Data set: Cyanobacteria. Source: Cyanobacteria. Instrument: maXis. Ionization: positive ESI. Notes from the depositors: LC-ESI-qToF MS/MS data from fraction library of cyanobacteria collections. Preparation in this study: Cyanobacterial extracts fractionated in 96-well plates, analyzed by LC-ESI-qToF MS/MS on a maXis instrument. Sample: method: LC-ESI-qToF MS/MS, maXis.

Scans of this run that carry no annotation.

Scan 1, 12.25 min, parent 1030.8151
226.9471;71%|333.0988;49%|351.0998;100%|858.5978;54%|
969.7211;92%|970.7524;54%|971.7270;45%|1026.7858;75%|
1027.7393;71%|1028.7533;50%

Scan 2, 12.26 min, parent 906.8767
226.9492;100%|294.9355;33%|430.9142;36%|538.2556;28%|
566.8843;33%|607.2415;30%|634.8705;41%|770.8452;31%|
903.5541;49%|904.5689;35%

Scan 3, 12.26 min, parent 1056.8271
226.9546;82%|359.1092;76%|362.9196;91%|377.1247;100%|
434.1658;79%|473.8237;48%|498.8995;60%|528.3143;47%|
954.6018;48%|1054.7469;75%

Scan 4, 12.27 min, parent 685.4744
108.0824;53%|121.9985;47%|158.9659;45%|226.9478;100%|
242.9253;41%|362.9244;62%|430.9140;79%|499.4442;42%|
614.1983;50%|683.6029;44%

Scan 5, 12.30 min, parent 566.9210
158.9660;37%|226.9493;100%|294.9432;30%|362.9243;60%|
362.9720;11%|363.0099;10%|430.9171;46%|431.9158;12%|
466.5321;11%|498.9135;13%

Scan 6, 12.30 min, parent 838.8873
154.9291;6%|158.9645;18%|226.9520;100%|362.9268;18%|
430.9125;14%|566.8911;18%|634.8811;24%|638.5420;6%|
702.8635;23%|770.8468;10%

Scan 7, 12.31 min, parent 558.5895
158.9583;55%|252.8750;51%|354.8992;100%|362.9172;66%|
418.9102;47%|517.5037;53%|524.3593;48%|531.1994;47%|
555.3623;51%|556.4792;51%

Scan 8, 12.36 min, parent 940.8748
226.9458;100%|362.9301;28%|430.9149;35%|458.1604;24%|
498.9028;28%|566.8729;31%|703.8693;26%|770.8616;40%|
872.8409;31%|938.5076;23%

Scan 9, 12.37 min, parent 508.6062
233.1520;57%|301.8078;46%|313.3151;48%|324.2202;48%|
371.1613;45%|439.1527;80%|441.3283;52%|506.5311;66%|
506.5659;100%|507.0209;49%

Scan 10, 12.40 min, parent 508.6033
256.2581;100%|264.7940;40%|269.3018;42%|270.3195;37%|
437.2439;36%|438.2349;37%|455.5176;40%|465.5218;35%|
505.5090;47%|506.5109;46%

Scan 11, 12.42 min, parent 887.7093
226.9529;84%|494.5543;21%|498.9235;21%|519.3889;27%|
566.8834;20%|663.3964;35%|664.4169;25%|775.5374;100%|
776.5320;79%|777.5535;28%

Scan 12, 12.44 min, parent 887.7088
158.9631;29%|226.9519;60%|498.9180;30%|609.2804;43%|
610.2644;23%|645.4017;27%|663.4148;41%|664.3922;20%|
775.5364;100%|776.5305;74%

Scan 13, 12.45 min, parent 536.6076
226.9502;72%|228.2340;49%|268.3000;48%|284.2927;100%|
339.9418;50%|340.3566;61%|365.6722;49%|453.7788;56%|
473.7940;51%|533.3334;70%

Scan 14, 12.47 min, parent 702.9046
158.9634;28%|226.9495;80%|362.9257;44%|430.9118;100%|
432.9286;8%|498.9004;32%|499.9044;8%|566.8945;25%|
567.9004;8%|634.8781;13%

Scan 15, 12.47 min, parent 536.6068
226.9491;43%|284.2941;100%|285.2945;31%|354.3661;23%|
437.2979;23%|445.4892;22%|520.2222;23%|524.1243;23%|
533.3317;23%|534.5574;33%

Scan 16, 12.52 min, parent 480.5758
226.9643;7%|237.8570;7%|256.2805;7%|354.9299;10%|
373.3333;6%|425.7927;7%|441.8893;7%|477.3352;9%|
478.5744;6%|480.5791;100%

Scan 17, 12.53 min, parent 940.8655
226.9635;100%|362.9434;60%|430.9339;70%|498.9372;39%|
550.3899;28%|702.8722;25%|702.9099;49%|770.8776;43%|
872.8857;30%|940.8617;30%
